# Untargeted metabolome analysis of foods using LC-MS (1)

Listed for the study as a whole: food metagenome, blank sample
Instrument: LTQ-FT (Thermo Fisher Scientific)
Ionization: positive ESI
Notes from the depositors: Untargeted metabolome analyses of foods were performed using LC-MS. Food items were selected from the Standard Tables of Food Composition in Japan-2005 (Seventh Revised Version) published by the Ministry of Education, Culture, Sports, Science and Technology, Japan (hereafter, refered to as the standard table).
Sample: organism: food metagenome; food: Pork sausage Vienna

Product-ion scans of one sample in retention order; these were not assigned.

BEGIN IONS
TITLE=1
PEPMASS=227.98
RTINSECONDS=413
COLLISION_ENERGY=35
210.049 2
186.924 100
END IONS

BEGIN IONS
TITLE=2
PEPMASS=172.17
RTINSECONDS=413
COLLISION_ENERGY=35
154.836 4
153.988 9
130.893 100
125.978 2
END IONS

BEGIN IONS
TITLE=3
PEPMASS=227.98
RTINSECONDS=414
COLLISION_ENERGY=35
186.925 100
END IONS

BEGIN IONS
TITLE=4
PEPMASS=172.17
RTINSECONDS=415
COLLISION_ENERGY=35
153.894 13
130.923 100
125.955 3
113.003 3
END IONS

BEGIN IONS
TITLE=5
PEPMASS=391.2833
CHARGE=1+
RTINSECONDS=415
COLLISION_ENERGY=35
351.061 11
348.050 6
320.149 2
302.671 4
279.918 38
279.196 86
261.328 18
260.300 7
166.878 31
149.883 71
148.904 100
END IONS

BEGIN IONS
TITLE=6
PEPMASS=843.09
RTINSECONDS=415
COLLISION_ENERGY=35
835.194 100
828.320 82
801.762 39
785.333 93
END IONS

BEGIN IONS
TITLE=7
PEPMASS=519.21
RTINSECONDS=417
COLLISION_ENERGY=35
502.991 50
501.249 13
500.580 17
483.846 100
463.232 70
445.762 27
281.269 13
249.176 76
END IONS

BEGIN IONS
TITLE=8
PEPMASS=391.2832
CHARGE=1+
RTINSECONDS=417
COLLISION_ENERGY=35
377.963 24
351.072 11
316.148 8
279.875 100
278.956 69
261.758 15
260.741 43
260.028 11
253.753 4
221.137 3
174.891 9
167.876 9
166.843 15
149.995 39
148.945 63
114.044 6
END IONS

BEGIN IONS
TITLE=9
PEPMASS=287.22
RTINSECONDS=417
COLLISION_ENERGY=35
269.940 9
269.047 100
251.047 27
249.020 11
246.930 8
246.011 44
231.215 5
229.062 10
227.051 11
224.989 11
222.951 4
217.044 17
215.244 12
198.995 30
175.183 13
164.963 6
156.072 34
111.029 12
END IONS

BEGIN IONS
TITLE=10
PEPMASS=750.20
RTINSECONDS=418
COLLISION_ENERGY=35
732.824 100
729.655 32
725.042 28
712.979 12
705.927 20
688.427 39
659.755 30
623.466 56
576.871 65
526.902 40
END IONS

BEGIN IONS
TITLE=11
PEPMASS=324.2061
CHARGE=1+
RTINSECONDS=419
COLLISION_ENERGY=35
269.191 100
268.213 31
END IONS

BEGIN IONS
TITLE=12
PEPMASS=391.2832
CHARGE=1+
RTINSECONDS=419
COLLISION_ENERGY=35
375.748 12
369.652 9
346.056 8
337.983 6
280.183 45
279.220 33
260.726 21
246.825 11
166.946 47
149.950 50
148.965 100
END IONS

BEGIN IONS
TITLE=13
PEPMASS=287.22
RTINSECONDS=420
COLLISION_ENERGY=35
270.001 6
269.140 57
263.842 10
252.032 19
246.077 100
241.109 65
231.080 18
227.226 19
225.052 44
217.123 15
201.079 8
199.244 80
175.011 62
158.850 12
153.071 16
111.040 8
END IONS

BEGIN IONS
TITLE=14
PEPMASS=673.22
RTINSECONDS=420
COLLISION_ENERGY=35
532.759 100
END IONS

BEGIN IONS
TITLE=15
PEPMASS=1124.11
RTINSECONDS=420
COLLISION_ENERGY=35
1117.188 51
804.487 97
636.849 100
END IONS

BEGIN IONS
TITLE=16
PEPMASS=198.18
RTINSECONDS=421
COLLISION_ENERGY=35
179.993 79
170.088 8
168.139 6
163.153 12
156.926 100
142.110 18
135.109 7
124.949 6
120.937 47
114.066 22
110.951 35
107.044 40
99.856 19
96.902 55
85.933 13
82.973 32
78.994 10
71.020 10
END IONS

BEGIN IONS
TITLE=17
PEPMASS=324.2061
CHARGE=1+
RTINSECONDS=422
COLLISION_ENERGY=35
315.984 5
301.850 2
269.167 100
268.212 44
235.950 3
END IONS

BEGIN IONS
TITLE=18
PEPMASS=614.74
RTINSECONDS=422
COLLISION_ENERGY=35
584.535 54
578.774 37
568.839 13
543.192 38
503.278 100
439.745 23
END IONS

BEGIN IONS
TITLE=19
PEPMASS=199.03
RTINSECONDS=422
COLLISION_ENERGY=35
181.104 43
164.045 9
157.911 100
154.843 3
135.046 26
128.113 15
114.015 22
112.044 3
111.043 33
106.853 20
95.082 6
71.965 7
END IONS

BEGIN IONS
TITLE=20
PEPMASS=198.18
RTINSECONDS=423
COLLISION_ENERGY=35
180.042 18
168.046 6
156.871 100
139.139 12
128.067 20
121.035 16
113.994 12
109.846 8
109.137 5
107.017 51
99.966 19
96.999 66
94.934 30
93.024 8
85.962 8
82.989 55
80.899 15
71.916 6
END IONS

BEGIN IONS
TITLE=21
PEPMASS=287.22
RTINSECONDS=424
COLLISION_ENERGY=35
269.272 100
251.227 15
245.853 17
230.028 5
224.980 12
223.014 3
217.135 11
199.164 72
175.126 39
162.942 4
147.134 5
139.078 7
125.030 9
76.102 7
END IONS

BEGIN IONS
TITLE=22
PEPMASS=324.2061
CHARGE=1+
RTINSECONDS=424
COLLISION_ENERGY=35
307.131 3
268.752 100
212.861 2
180.107 4
END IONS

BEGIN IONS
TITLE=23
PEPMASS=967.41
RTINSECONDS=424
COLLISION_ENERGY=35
932.505 100
931.091 50
303.691 94
295.662 60
END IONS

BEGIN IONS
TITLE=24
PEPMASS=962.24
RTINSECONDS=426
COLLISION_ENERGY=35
925.705 73
921.643 100
658.454 48
453.095 20
END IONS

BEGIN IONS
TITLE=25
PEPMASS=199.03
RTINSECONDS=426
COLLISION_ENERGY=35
181.182 43
180.050 8
157.913 100
155.028 30
123.024 13
122.011 10
112.043 8
111.042 21
106.965 15
97.984 12
95.130 11
92.987 14
86.062 7
83.986 7
82.919 30
81.047 21
71.970 7
68.910 6
END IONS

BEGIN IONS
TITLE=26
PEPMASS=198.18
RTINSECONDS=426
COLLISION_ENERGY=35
179.942 38
171.212 14
157.031 100
139.089 11
128.128 20
121.105 27
110.949 53
106.955 54
100.115 8
96.974 80
94.873 8
92.976 27
85.959 24
82.868 51
80.923 38
78.956 25
71.005 8
68.957 7
END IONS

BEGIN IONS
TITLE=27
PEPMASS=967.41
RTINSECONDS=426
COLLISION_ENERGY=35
949.586 45
940.396 100
END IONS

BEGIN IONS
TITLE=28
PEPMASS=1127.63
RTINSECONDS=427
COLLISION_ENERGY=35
1101.727 23
1012.743 100
349.115 26
END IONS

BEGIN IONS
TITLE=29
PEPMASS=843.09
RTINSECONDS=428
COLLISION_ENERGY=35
623.636 23
528.898 25
417.838 21
350.944 100
END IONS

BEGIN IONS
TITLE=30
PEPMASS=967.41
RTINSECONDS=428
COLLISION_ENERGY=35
895.001 33
820.622 13
774.056 100
740.866 8
707.395 19
END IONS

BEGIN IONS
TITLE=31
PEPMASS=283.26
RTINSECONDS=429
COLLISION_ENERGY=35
265.222 100
254.927 5
247.185 48
241.869 44
239.040 5
237.093 35
227.066 6
225.252 9
201.110 9
191.207 7
185.237 4
177.121 5
150.985 5
137.025 6
134.885 6
121.845 7
114.851 5
113.034 5
END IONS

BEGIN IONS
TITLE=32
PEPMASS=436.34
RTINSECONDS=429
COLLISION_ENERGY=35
394.675 7
391.035 100
363.706 2
309.217 2
261.162 7
END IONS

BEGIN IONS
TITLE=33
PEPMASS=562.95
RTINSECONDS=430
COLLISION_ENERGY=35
535.650 8
521.797 53
517.031 100
516.390 29
477.332 8
END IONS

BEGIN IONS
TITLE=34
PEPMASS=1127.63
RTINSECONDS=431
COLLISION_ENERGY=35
1064.204 100
1011.974 89
898.469 29
END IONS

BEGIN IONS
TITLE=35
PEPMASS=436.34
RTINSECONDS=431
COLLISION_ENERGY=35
418.016 4
398.859 4
391.759 5
391.038 100
356.265 5
302.079 4
260.738 8
260.008 8
END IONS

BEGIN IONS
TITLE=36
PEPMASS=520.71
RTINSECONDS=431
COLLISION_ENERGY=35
504.044 100
484.893 67
479.701 69
473.747 40
459.331 16
380.042 91
379.292 86
194.887 14
178.163 17
160.059 24
END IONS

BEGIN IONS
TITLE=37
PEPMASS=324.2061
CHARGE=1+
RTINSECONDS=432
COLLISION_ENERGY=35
268.199 100
212.062 4
END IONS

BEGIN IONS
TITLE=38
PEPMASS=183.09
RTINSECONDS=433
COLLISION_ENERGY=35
164.894 100
146.890 50
141.901 85
128.968 9
END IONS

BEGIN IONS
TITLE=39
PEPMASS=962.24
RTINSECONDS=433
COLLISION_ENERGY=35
877.664 36
396.330 100
END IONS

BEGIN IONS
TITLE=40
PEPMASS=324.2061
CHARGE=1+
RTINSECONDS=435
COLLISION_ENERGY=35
268.108 100
212.100 3
END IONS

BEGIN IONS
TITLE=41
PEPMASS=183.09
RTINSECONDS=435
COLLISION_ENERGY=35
164.909 100
146.815 48
141.840 56
129.004 12
END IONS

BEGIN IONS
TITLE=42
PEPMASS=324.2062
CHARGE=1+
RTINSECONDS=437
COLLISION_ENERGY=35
268.156 100
212.143 2
END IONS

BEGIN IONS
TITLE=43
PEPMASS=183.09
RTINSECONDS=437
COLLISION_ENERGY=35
164.920 100
159.869 2
146.827 51
141.919 65
128.955 10
END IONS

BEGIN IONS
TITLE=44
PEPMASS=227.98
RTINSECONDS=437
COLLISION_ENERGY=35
186.958 100
END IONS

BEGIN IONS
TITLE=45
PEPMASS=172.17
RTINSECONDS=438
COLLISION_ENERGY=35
153.965 9
130.827 100
112.964 4
END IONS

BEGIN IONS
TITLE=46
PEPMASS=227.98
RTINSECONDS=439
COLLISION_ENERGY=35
186.908 100
END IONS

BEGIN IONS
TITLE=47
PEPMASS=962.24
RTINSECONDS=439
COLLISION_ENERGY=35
925.849 31
896.790 62
889.074 89
821.480 100
418.389 35
END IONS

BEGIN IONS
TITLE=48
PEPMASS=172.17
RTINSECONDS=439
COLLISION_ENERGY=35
156.990 18
155.171 24
154.054 100
131.862 7
125.936 58
112.967 25
89.990 13
89.005 6
84.108 10
END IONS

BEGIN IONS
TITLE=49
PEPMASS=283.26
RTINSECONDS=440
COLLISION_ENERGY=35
271.280 19
265.331 100
259.786 3
254.933 5
247.190 77
242.057 13
241.284 34
238.151 9
237.092 89
198.991 7
191.030 5
182.797 6
180.932 4
148.964 4
141.012 15
111.003 19
END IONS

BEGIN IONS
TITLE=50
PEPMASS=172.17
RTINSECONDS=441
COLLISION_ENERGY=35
154.823 4
154.038 11
130.879 100
126.112 5
116.044 3
END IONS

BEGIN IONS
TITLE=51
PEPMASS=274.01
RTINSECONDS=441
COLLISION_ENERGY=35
256.253 100
238.929 15
233.048 21
228.257 66
214.198 13
212.138 54
210.945 16
203.025 88
175.200 62
148.138 56
END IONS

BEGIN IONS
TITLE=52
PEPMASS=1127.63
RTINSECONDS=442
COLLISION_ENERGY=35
1115.888 100
1091.127 28
493.687 17
END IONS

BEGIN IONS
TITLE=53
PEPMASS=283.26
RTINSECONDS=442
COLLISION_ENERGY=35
256.217 17
247.227 84
243.018 19
237.890 48
237.013 100
191.036 63
172.072 14
157.891 8
153.168 33
125.148 18
120.962 24
111.047 12
94.901 33
END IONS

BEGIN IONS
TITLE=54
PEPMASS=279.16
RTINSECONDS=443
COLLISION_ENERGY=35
261.099 12
259.100 3
243.148 3
237.902 4
232.903 2
222.989 3
206.834 3
204.920 100
201.163 4
175.194 4
171.172 5
166.949 17
148.953 11
111.151 2
END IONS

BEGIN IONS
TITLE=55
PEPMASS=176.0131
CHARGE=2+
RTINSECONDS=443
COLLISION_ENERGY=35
252.555 4
166.436 4
163.975 15
159.178 2
157.882 100
155.988 12
151.981 4
147.968 5
134.914 46
132.832 14
130.282 3
128.458 2
126.130 7
END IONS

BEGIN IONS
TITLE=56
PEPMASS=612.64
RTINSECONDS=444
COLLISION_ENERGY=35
595.281 100
578.846 27
563.393 96
556.568 28
553.150 17
430.223 27
254.156 15
235.263 30
188.932 47
END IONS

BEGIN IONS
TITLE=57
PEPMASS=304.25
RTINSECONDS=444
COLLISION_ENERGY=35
291.895 12
286.979 98
286.219 72
283.245 6
281.857 6
280.831 44
276.981 9
275.737 4
273.194 8
263.817 33
262.911 100
259.068 14
257.917 32
245.116 16
243.806 4
227.170 14
205.221 6
176.818 2
END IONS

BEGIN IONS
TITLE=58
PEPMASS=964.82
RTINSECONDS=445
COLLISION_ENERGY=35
385.568 100
END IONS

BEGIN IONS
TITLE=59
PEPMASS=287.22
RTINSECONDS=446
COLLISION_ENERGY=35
271.144 23
269.938 28
269.168 100
259.223 64
240.951 6
237.180 7
236.044 16
229.208 22
227.289 47
217.085 32
205.966 8
198.791 39
188.868 21
175.900 21
139.179 29
110.899 36
END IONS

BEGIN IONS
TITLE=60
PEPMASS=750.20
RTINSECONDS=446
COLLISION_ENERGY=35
695.726 54
677.818 100
648.427 11
620.445 42
291.981 37
END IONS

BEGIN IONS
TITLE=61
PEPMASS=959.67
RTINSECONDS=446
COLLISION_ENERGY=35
930.650 21
924.278 28
731.290 100
526.000 51
END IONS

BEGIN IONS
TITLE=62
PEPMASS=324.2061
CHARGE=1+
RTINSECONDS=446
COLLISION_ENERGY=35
280.171 3
269.260 100
268.098 25
212.993 3
END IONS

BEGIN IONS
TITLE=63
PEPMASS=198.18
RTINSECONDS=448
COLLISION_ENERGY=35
181.139 26
180.032 48
170.010 11
163.098 16
156.878 100
135.137 21
128.147 20
124.965 20
121.021 42
110.931 27
109.034 11
106.974 41
100.009 12
96.949 72
85.967 14
82.873 56
78.992 12
69.033 30
END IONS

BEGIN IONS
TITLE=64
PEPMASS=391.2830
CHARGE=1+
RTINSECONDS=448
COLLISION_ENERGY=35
382.971 5
373.763 6
347.037 2
289.032 3
279.963 67
278.909 54
266.857 6
213.239 3
195.784 4
167.006 41
149.999 26
149.005 100
121.085 6
END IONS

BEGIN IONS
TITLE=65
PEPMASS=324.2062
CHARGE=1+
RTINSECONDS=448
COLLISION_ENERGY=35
269.262 100
268.188 24
213.029 4
END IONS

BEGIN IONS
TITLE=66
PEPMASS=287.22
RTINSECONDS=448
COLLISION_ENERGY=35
269.173 80
245.931 49
243.148 29
240.944 55
233.168 18
229.031 8
227.153 15
224.993 21
203.230 4
199.074 100
175.019 26
162.963 6
124.994 7
END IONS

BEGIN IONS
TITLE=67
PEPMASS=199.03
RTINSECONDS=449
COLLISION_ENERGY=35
180.993 46
180.107 23
163.108 11
158.003 100
156.138 19
155.094 11
135.127 14
121.054 26
108.978 14
107.016 16
99.946 17
96.964 39
95.980 11
95.034 7
93.080 19
83.897 8
82.903 37
68.917 15
END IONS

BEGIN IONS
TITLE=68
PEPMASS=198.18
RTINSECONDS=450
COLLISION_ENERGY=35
179.998 52
163.153 22
157.040 47
142.079 22
139.093 12
136.985 10
128.083 36
124.102 8
120.907 89
113.967 21
111.038 47
106.981 86
96.879 100
95.034 33
92.860 9
82.978 59
80.955 39
72.061 13
END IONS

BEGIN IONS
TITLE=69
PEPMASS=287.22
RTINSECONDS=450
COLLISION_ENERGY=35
276.175 43
269.154 77
248.955 10
245.880 100
239.078 10
225.964 10
225.066 55
223.123 15
210.995 9
199.180 98
188.942 5
186.965 10
183.025 19
175.034 19
125.083 33
118.953 15
END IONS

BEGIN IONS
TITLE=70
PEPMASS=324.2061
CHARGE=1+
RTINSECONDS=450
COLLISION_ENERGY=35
307.019 3
269.230 100
268.155 22
213.173 2
END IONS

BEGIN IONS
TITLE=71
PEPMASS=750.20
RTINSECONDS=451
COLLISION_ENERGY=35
741.586 100
220.729 42
END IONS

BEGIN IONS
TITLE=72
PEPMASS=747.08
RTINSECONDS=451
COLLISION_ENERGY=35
728.600 100
702.900 52
691.291 62
624.753 29
622.768 20
382.761 22
END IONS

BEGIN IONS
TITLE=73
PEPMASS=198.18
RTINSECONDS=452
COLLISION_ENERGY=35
187.080 2
180.134 27
156.971 100
154.173 7
142.150 6
127.907 11
125.082 8
114.033 16
108.950 10
107.034 40
98.964 7
96.899 38
95.087 17
82.927 16
82.021 4
72.004 4
70.878 3
68.880 12
END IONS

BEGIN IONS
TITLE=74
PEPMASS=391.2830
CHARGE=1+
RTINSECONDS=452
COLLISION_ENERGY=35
383.107 11
374.266 7
350.920 11
347.187 13
346.360 3
318.261 8
280.106 100
279.019 55
262.098 3
261.244 73
223.058 6
168.076 71
166.928 59
149.975 38
149.101 68
112.928 16
END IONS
